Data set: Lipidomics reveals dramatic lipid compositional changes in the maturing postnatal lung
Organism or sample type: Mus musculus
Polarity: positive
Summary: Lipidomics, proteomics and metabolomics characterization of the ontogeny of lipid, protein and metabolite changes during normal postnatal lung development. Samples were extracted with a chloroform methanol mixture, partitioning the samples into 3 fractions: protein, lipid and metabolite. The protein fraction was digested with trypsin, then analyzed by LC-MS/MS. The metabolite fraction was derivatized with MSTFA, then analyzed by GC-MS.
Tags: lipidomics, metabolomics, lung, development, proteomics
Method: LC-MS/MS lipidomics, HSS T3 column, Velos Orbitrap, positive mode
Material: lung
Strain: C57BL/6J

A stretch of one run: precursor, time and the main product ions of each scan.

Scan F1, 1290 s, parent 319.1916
moderate, 5–25 % at m/z 149.0846 151.0085 163.1949 193.0702 209.0967 219.0809 221.1578 231.0020 247.1710 249.1346 258.0455 259.1217 261.1543 276.1885 277.1082 283.3425 287.0787 291.1196 302.1915.
major, > 25 % at m/z 207.1570 262.2191 301.0809.

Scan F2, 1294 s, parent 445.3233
minor, ≤ 5 % at m/z 123.0624 221.0542 253.1677 292.2838 297.3267 300.1815 313.1549 319.2368 358.9888 369.1188 382.1478 383.4195 393.3522 400.3408 417.1842.
moderate, 5–25 % at m/z 341.0524 385.3164 386.2670 403.4503 427.3503 430.1807.
major, > 25 % at m/z 428.9659.

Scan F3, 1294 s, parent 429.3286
minor, ≤ 5 % at m/z 112.8830 194.8018 219.1333 226.9127 272.9819 333.1301 337.6970 388.3460 415.3200.
moderate, 5–25 % at m/z 149.0438 163.1103 167.0541 208.9513 310.2796 341.0156 360.0255.
major, > 25 % at m/z 98.9836 165.0897 359.0253 415.2349.

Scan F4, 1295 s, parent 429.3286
minor, ≤ 5 % at m/z 163.1210 216.9517 235.0565 309.2509 317.1732 355.3183 370.3268 384.1175 401.2293.
moderate, 5–25 % at m/z 165.0879 208.9558 310.2157 319.8869 342.0210 369.2927 383.3111 393.2544 412.3829.
major, > 25 % at m/z 318.9142 340.9840 411.3532 415.2421.

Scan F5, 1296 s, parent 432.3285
moderate, 5–25 % at m/z 208.8988 211.0534 277.2582 295.2911 318.9263 319.9648 321.8305 344.0121 351.1048 358.1797 359.3034 372.3389 373.2423 375.4297 389.1625 417.2891.
major, > 25 % at m/z 320.8838 322.8450 369.2537 387.1957 414.2855 415.2229.

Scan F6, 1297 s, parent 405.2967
minor, ≤ 5 % at m/z 135.0617 161.0779 173.1284 175.0901 187.0693 189.1028 213.1035 217.1288 309.1770 314.0095 323.1678 359.2042 387.8962.
moderate, 5–25 % at m/z 201.1426 203.1199 215.1080 229.1677 285.1588 331.2157.
major, > 25 % at m/z 295.1843 313.2005 387.2195.

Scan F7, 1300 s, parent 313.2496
minor, ≤ 5 % at m/z 130.9934 185.0854 197.1089 243.2206 257.2386.
moderate, 5–25 % at m/z 159.0363 173.0906 187.0699 199.0999 201.0737 211.1134 213.0683 215.0956 225.1805 227.2141 229.1314 239.2256 253.1814 271.1507 285.2214 296.0850.
major, > 25 % at m/z 295.1785.

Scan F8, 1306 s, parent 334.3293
minor, ≤ 5 % at m/z 101.0967 113.1254 169.0195 194.1434 220.1312 225.1047 236.2249 291.2121 292.2856.
moderate, 5–25 % at m/z 89.1125 171.0538 242.9827 260.0261 271.0798 274.1368 288.1581 290.0275 305.3640.
major, > 25 % at m/z 107.0816 289.1371 316.1817 317.2488.

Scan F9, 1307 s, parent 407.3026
minor, ≤ 5 % at m/z 203.1061.
moderate, 5–25 % at m/z 201.0269 204.2145 215.0654 216.0687 217.1421 229.1529 295.1573 296.2439 311.2048 324.2160 325.1470 333.2043 347.0905 361.2513 365.2131 390.1353.
major, > 25 % at m/z 297.2694 313.1730 314.1948 315.2207 389.2394.

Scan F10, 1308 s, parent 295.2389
minor, ≤ 5 % at m/z 179.1875 267.2695.
moderate, 5–25 % at m/z 159.0360 171.1229 173.1086 183.1075 185.1812 199.1198 211.2072 213.1133 221.1407 225.1332 227.0493 235.2486 237.1877 238.2292 239.1533 253.1915 259.2188 278.2171.
major, > 25 % at m/z 203.0774 277.1485.

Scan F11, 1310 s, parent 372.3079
minor, ≤ 5 % at m/z 284.1091 327.1993 330.0079 356.1005.
moderate, 5–25 % at m/z 263.1401 337.2258.
major, > 25 % at m/z 283.2059 355.2163.

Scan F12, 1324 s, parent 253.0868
minor, ≤ 5 % at m/z 109.1223 123.0532 139.1588 154.2035 161.1792 169.0673 180.1485 197.0043 210.1818 221.1969 225.1306.
moderate, 5–25 % at m/z 193.0819 194.1791 195.1806 207.1813 217.2197.
major, > 25 % at m/z 138.1157 178.1997 196.1211 211.0074 235.1673 236.2050.

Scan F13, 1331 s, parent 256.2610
minor, ≤ 5 % at m/z 96.0990 102.0849 123.0934 130.0489 140.9951 144.0928 158.1918 164.1088 201.1153 210.1099.
moderate, 5–25 % at m/z 88.1237 116.1268 128.0368 143.1126 182.1037 194.1580 196.2021 213.1184 214.2611 220.1790 239.1974.
major, > 25 % at m/z 238.2162.

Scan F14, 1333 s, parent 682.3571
minor, ≤ 5 % at m/z 393.0839.
moderate, 5–25 % at m/z 525.1760.
major, > 25 % at m/z 581.2389 637.3010.

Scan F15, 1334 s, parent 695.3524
moderate, 5–25 % at m/z 353.2616 433.3047 449.2148 474.4784 521.6799 532.5331 548.3231 552.4913 571.5692 610.1557 613.2295 621.3222 637.3873 650.4681 651.5242 686.4003.
major, > 25 % at m/z 184.0651 597.5300 634.4830 635.3225 659.3024 677.1850.

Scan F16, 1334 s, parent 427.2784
minor, ≤ 5 % at m/z 97.0976 109.1000 126.9184 265.7102 321.6867 335.2141 419.3660.
moderate, 5–25 % at m/z 101.0591 111.0436 129.0537 144.1010 324.3232 353.2267 367.2830.
major, > 25 % at m/z 427.2788.

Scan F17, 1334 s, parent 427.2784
minor, ≤ 5 % at m/z 141.0935 185.1036 241.0872 266.2719 283.3382 297.2182 311.2879 369.2357 382.3784 397.3857 410.1621.
moderate, 5–25 % at m/z 111.0480 128.9560 287.1618 353.2373 368.2553 409.2292.
major, > 25 % at m/z 269.1191 324.2495 367.2457.

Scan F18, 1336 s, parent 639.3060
minor, ≤ 5 % at m/z 337.0208 338.0240 339.0267 393.0836 470.1175 471.1201 525.1760.
moderate, 5–25 % at m/z 394.0866 395.0886 526.1791 582.2414 639.3063.
major, > 25 % at m/z 527.1816 583.2439.

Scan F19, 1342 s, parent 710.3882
minor, ≤ 5 % at m/z 184.0575 341.4025 426.1559 466.3655 538.2115 564.6465 581.3719 612.4103 614.6661 651.2743 658.2900.
moderate, 5–25 % at m/z 548.5203 607.4000 625.4146 638.2861 650.3945 659.3400 666.9116 691.7732 692.5243 693.4823.
major, > 25 % at m/z 637.2576.

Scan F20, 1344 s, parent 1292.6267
minor, ≤ 5 % at m/z 1274.9741.
moderate, 5–25 % at m/z 657.7886 1009.3677 1114.1696 1233.0004 1239.8853 1262.3691 1274.0435.
major, > 25 % at m/z 974.5272 982.2069.

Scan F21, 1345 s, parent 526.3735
minor, ≤ 5 % at m/z 170.0781 283.1073.
moderate, 5–25 % at m/z 141.0688 142.0721 159.0792 160.0826 169.0747 184.0718 185.0755 186.0760 227.0450 228.0484 284.1107 337.0211 338.0245 394.0867 413.0519 414.0555 469.1147.
major, > 25 % at m/z 239.0448 240.0482 470.1175.

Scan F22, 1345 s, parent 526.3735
minor, ≤ 5 % at m/z 506.3884 507.3896.
moderate, 5–25 % at m/z 184.9592 185.9750 469.1136 471.0498.
major, > 25 % at m/z 183.9972 470.0893 508.3619.

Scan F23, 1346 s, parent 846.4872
minor, ≤ 5 % at m/z 339.1102 564.2629 586.0977 601.7576 660.5453 687.5839 728.4294 761.4734 787.5608 792.4850 816.1589.
moderate, 5–25 % at m/z 184.0553 210.2219 659.4042 828.5920 829.6873.
major, > 25 % at m/z 661.6077.

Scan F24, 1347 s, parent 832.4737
moderate, 5–25 % at m/z 197.0348 502.2936 577.1601 619.3672 727.4493 745.5732 746.6221 751.3278 776.0316 788.5264 815.4292.
major, > 25 % at m/z 184.1458 194.9740 196.1537 281.0583 355.0299 503.1172 647.6344 659.3528 772.5708 773.5537 814.4767.

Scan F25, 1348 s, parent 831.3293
moderate, 5–25 % at m/z 184.1257 194.0972 444.5186 463.3295 501.1928 574.3744 638.5099 647.9507 648.7144 654.0759 659.5177 695.2855 736.8087 750.6975 769.7740 770.9786 785.5541 798.2947 813.5295 814.2164.
major, > 25 % at m/z 195.0728 772.5620.

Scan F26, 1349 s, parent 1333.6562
minor, ≤ 5 % at m/z 524.3766.
moderate, 5–25 % at m/z 487.4247 497.2654 631.3605 899.7966 971.7433 992.6841 993.7585 1052.7014 1053.4507 1208.4534 1246.7229.
major, > 25 % at m/z 546.4108 810.7415.

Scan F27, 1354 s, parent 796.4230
moderate, 5–25 % at m/z 535.4724 540.3003 546.5509 589.5427 600.3147 611.6212 656.5408 660.2434 708.3090 715.3793 738.5305 754.6273 761.5896 766.8129 774.3118 779.3672.
major, > 25 % at m/z 184.0323 655.5937 659.2412 693.2489 736.3478 778.3033.

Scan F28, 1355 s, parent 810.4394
minor, ≤ 5 % at m/z 772.4706.
moderate, 5–25 % at m/z 174.0951 390.3276 505.9892 524.3767 526.3268 626.4508 627.5512 659.3532 669.5439 680.2924 706.5884 707.3823 723.6259 750.4779 752.3754 774.5574 793.6705.
major, > 25 % at m/z 184.0510 625.5693 751.5609 792.4624.

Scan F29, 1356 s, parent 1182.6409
minor, ≤ 5 % at m/z 912.5518.
moderate, 5–25 % at m/z 517.3792 578.2843 658.4189 735.5629 898.4202 901.7317 904.3738 916.5728 1078.5051 1079.8865 1119.4497 1123.6577 1124.5077 1125.3990 1126.5109 1131.1664 1136.7250 1139.7561.
major, > 25 % at m/z 490.4877 546.3828 842.9305.

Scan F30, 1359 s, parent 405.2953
minor, ≤ 5 % at m/z 161.1527 163.1563 175.1422 213.1585 345.1903 363.2909.
moderate, 5–25 % at m/z 189.1882 201.1600 203.1855 215.1003 229.1440 285.2192 309.1629 314.2536 323.3054 331.2654 359.3831 388.3337 405.2938.
major, > 25 % at m/z 295.2831 313.2171 387.2790.

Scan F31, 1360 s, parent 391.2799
minor, ≤ 5 % at m/z 279.8273 333.2813 346.1399.
moderate, 5–25 % at m/z 166.9473 261.0411 373.3562.
major, > 25 % at m/z 113.0557 148.9473 250.9590 279.0920.

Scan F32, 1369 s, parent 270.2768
minor, ≤ 5 % at m/z 123.1091 172.1813 174.1391 176.1159 187.1102 188.2173 211.1890 228.1561 234.2467 235.2173 242.3003.
moderate, 5–25 % at m/z 159.1966 210.1145 214.1412 252.2091 253.1196.
major, > 25 % at m/z 158.0684.

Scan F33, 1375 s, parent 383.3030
minor, ≤ 5 % at m/z 103.0606 137.1160 177.1987 189.2036 193.1934 207.1754 253.1270 293.3116 313.2495 323.1187 366.1909.
moderate, 5–25 % at m/z 247.2249 271.2505 272.2040 273.1805 309.2809 347.2850 363.2915.
major, > 25 % at m/z 289.2115 290.1946 291.2143 365.2703.

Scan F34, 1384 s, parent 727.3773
minor, ≤ 5 % at m/z 184.0499 219.1438 231.2735 345.1442 347.1857 364.1498 369.2926 421.1374 546.3933 586.7352 624.0832 646.6218 667.3647 670.4626 683.4558.
moderate, 5–25 % at m/z 543.4006 629.4178 653.5172 668.4895 697.4590 709.4755.
major, > 25 % at m/z 669.3992.

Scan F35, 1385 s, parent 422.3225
minor, ≤ 5 % at m/z 119.0578 209.0459 217.1594 293.0278 341.1523 360.1755 362.2292 378.2913 386.3421.
moderate, 5–25 % at m/z 271.2932 295.2354 296.1448 330.2602 348.2043 350.1235 359.1343 363.2360 387.3100.
major, > 25 % at m/z 313.2614 377.3346 404.2368 405.3324.

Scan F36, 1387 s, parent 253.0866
minor, ≤ 5 % at m/z 124.1348 138.9848 151.0893 154.1301 157.0399 179.0062 180.1059 197.0630 207.2135 210.2163 225.0662.
moderate, 5–25 % at m/z 178.1903 193.0927 194.1750 195.0927 211.0926 217.1362.
major, > 25 % at m/z 138.1192 196.1131 235.1699 236.1410.

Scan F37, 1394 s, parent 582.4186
minor, ≤ 5 % at m/z 383.1210 441.4619 523.2523 531.9960 554.6298.
moderate, 5–25 % at m/z 219.1423 524.3539 526.1217 565.4655.
major, > 25 % at m/z 525.3534 527.1473.

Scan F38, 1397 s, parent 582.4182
minor, ≤ 5 % at m/z 162.0935 184.0480 185.0028 312.1003 412.0428 440.3621 470.1871 546.4324.
moderate, 5–25 % at m/z 522.3818 525.1278 527.2607 565.4976.
major, > 25 % at m/z 524.3307 526.1657 564.4877.

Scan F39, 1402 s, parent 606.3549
minor, ≤ 5 % at m/z 183.9705 249.9592 265.2885 267.9547 293.3152 293.9549 323.0235 490.3302 491.3044 518.2471 545.1423 550.5935 563.3683 576.3468 589.3471.
moderate, 5–25 % at m/z 239.9911 364.2525 516.2383.
major, > 25 % at m/z 321.9140 546.2888 547.3336 588.3287.

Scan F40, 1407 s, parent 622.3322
minor, ≤ 5 % at m/z 198.9663 254.9922 282.0395 323.2233 341.2341.
moderate, 5–25 % at m/z 162.9456 180.9557 184.0718 236.9816 447.2150 459.2144 477.2246 503.2406 506.2882 562.3143.
major, > 25 % at m/z 104.1064.

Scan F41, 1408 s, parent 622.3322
minor, ≤ 5 % at m/z 459.2510 604.3671.
moderate, 5–25 % at m/z 183.9754 503.1807 506.2451 563.2209.
major, > 25 % at m/z 562.2879.

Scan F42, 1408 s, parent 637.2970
minor, ≤ 5 % at m/z 337.0215 469.1156.
moderate, 5–25 % at m/z 393.0836 637.3008.
major, > 25 % at m/z 525.1760 581.2389.

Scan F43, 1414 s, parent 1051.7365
minor, ≤ 5 % at m/z 106.1101 124.9993 187.0798 258.1067 506.3585 510.3668.
moderate, 5–25 % at m/z 186.0761 507.3593 508.3630 509.3641 524.3670 528.3779.
major, > 25 % at m/z 104.1064 105.1096 184.0719 185.0754 525.3704 526.3735 527.3760.

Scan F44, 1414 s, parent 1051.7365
minor, ≤ 5 % at m/z 506.4100 538.4270 541.4432 1033.7245.
moderate, 5–25 % at m/z 507.4034 508.3870 509.3411 510.3586 539.4715 540.4816 627.5321 628.4635 631.5248.
major, > 25 % at m/z 524.3850 525.4009 526.3851 527.3909 528.4362 629.5042 630.4519.

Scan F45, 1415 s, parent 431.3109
minor, ≤ 5 % at m/z 163.1332 201.0641 215.0852 229.0938 237.1429 309.1498 340.2882 343.0710 370.2766 372.3149 385.2227 414.1996.
moderate, 5–25 % at m/z 241.1440 243.2344 255.1344 311.1813 318.9330 357.1927 371.2942.
major, > 25 % at m/z 321.0912 339.2266 413.2515.

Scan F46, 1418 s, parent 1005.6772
minor, ≤ 5 % at m/z 506.5658 538.2681 583.6597 749.6112 755.5128 879.2234 902.7296 963.0398.
moderate, 5–25 % at m/z 482.3345 525.2975 585.4501 987.8455.
major, > 25 % at m/z 524.3399.

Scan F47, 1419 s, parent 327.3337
minor, ≤ 5 % at m/z 111.1258 155.1326 171.1277 181.1193 217.1469 265.2489 311.3240.
moderate, 5–25 % at m/z 197.1775 213.2092 227.1503 235.2908 251.8120 253.2495 267.2068 283.2975 285.1107 291.3099 295.2541 310.2303.
major, > 25 % at m/z 174.9607 250.9001 309.2309.

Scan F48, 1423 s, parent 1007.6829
minor, ≤ 5 % at m/z 427.3008 465.2169 483.3636 484.3228 508.3196 513.2303 527.2423 588.3582 747.6296 886.3124 919.6527 928.5514 948.4424.
moderate, 5–25 % at m/z 524.7065 525.3711 631.5721 729.2394 885.5607 905.5953 946.6602 989.8145.
major, > 25 % at m/z 526.3639.

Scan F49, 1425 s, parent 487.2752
minor, ≤ 5 % at m/z 342.3006 363.3289 429.2467 442.3357 444.3961 451.2073 469.3186 470.3951.
moderate, 5–25 % at m/z 146.9399 341.2853 443.3957.
major, > 25 % at m/z 487.2697.

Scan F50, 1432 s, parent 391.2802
minor, ≤ 5 % at m/z 89.0843 117.0583 177.1282 250.9969 334.3074 346.2822 374.2106.
moderate, 5–25 % at m/z 71.0800 166.8329 195.0418 331.2373 373.2312 391.2806.
major, > 25 % at m/z 113.0364 148.9177 261.1360 279.0450.

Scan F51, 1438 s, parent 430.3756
minor, ≤ 5 % at m/z 208.9829 267.1717 339.2652 341.0610 343.0140 367.2570 372.1377 385.2593 412.3609 413.3232.
moderate, 5–25 % at m/z 268.2938 269.2971 311.3256 318.8186 320.8781 341.9753 369.3242 415.3263.
major, > 25 % at m/z 370.2643 371.2764.

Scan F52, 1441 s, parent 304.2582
moderate, 5–25 % at m/z 113.0859 116.0597 167.0334 185.2157 186.0871 202.1624 213.0929 233.2295 241.2928 246.2986 247.2460 258.1442 259.1552 261.1456 262.0806 268.1038 288.2142.
major, > 25 % at m/z 216.1539 244.1568 245.1082 286.1272 287.1351.

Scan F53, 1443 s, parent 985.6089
minor, ≤ 5 % at m/z 461.3049 566.3920 584.3557 729.6036 881.5546 906.5814 925.5829 967.6866.
moderate, 5–25 % at m/z 443.2877 627.3878 942.5769.
major, > 25 % at m/z 504.3786 863.5081 924.5225.

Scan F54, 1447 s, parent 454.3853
minor, ≤ 5 % at m/z 157.1183 227.1138 241.1673 313.3806 353.3681 391.3389 394.3741 409.3152.
moderate, 5–25 % at m/z 255.1510 269.0844 275.2953 283.1648 293.2964 297.1523 311.2311 325.2200 339.2337 396.2592 437.3745.
major, > 25 % at m/z 395.2373 436.2931 454.3826.

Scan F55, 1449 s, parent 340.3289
minor, ≤ 5 % at m/z 283.0797 295.2279.
moderate, 5–25 % at m/z 81.0841 109.0832 111.0644 123.1118 137.1001 149.0242 151.1469 163.2080 248.2680 264.0613 265.2617 267.2537 279.3246 281.1676 285.2819 298.1969 323.2383.
major, > 25 % at m/z 266.2534 280.1313 322.2076.

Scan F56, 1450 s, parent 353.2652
minor, ≤ 5 % at m/z 109.1193 169.1405 199.1373 234.9278 251.2422 255.1455 307.2776.
moderate, 5–25 % at m/z 123.1134 151.1064 176.9854 179.1608 193.1719 261.3089 265.1657 279.2522 293.1603 295.9941 308.3147 317.3035 336.3048.
major, > 25 % at m/z 295.1341 335.2972.

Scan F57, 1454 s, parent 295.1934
minor, ≤ 5 % at m/z 109.1370.
moderate, 5–25 % at m/z 123.0996 137.1070 139.1752 167.1334 197.1298 199.2443 211.1867 221.1627 223.2353 235.1927 237.2448 238.1886 239.1464 245.2123 251.1838 252.1669 253.1778 259.2150 278.2953.
major, > 25 % at m/z 263.2531 277.1819.

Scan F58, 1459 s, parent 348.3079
minor, ≤ 5 % at m/z 183.1263 194.1240 235.1875 243.1331 258.1252 274.1991 332.0467.
moderate, 5–25 % at m/z 89.0668 113.1154 151.0356 185.0275 236.1717 276.2484 284.2955 285.0856 291.1766 313.1931 316.3331.
major, > 25 % at m/z 107.0765 303.1215 330.2088 331.2390.

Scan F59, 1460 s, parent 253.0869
minor, ≤ 5 % at m/z 111.1312 137.0667 139.0413 142.0564 151.0383 153.1861 169.0938 179.1387 181.2216 221.1878.
moderate, 5–25 % at m/z 178.1841 193.2223 194.1259 195.1140 196.9910 210.9138 217.1941.
major, > 25 % at m/z 138.0746 196.1176 235.1684 236.1269.

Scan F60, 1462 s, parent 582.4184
minor, ≤ 5 % at m/z 184.0297 355.0086 441.2592 445.1048 470.1040 501.3439 506.4130 523.2488 546.4321.
moderate, 5–25 % at m/z 519.1444 525.0950 527.1916 537.2909 564.3300 565.3278.
major, > 25 % at m/z 371.0091 524.4458 526.0999.

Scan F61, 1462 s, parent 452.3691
minor, ≤ 5 % at m/z 104.1059 215.9665 240.0956 249.0473 290.8705 291.2681 309.6801 310.6907 346.7809 346.9978 439.3856 442.8085.
moderate, 5–25 % at m/z 184.0714 280.2975 298.3080 323.2424 365.3520 378.2431 393.2945 434.2994.
major, > 25 % at m/z 452.3700.

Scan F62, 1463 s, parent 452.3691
minor, ≤ 5 % at m/z 207.1431 305.2553 382.3551 417.2385.
moderate, 5–25 % at m/z 258.2515 259.0448 273.1261 298.3346 365.4219 378.2885 379.3431 380.3214 389.2943 392.3231 394.2532 396.0381 443.9579.
major, > 25 % at m/z 393.2758 407.2792 434.2893 435.3918 443.1316.

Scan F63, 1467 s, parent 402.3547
minor, ≤ 5 % at m/z 276.3094 297.2680 313.2455 321.1998 327.2214 329.1788 356.1776 361.0419 370.1978.
moderate, 5–25 % at m/z 137.0873 254.1728 311.1930 339.1781 342.2892 343.2043 357.2459 366.2396 367.3882 385.2006.
major, > 25 % at m/z 283.2935 328.2436 384.3010.
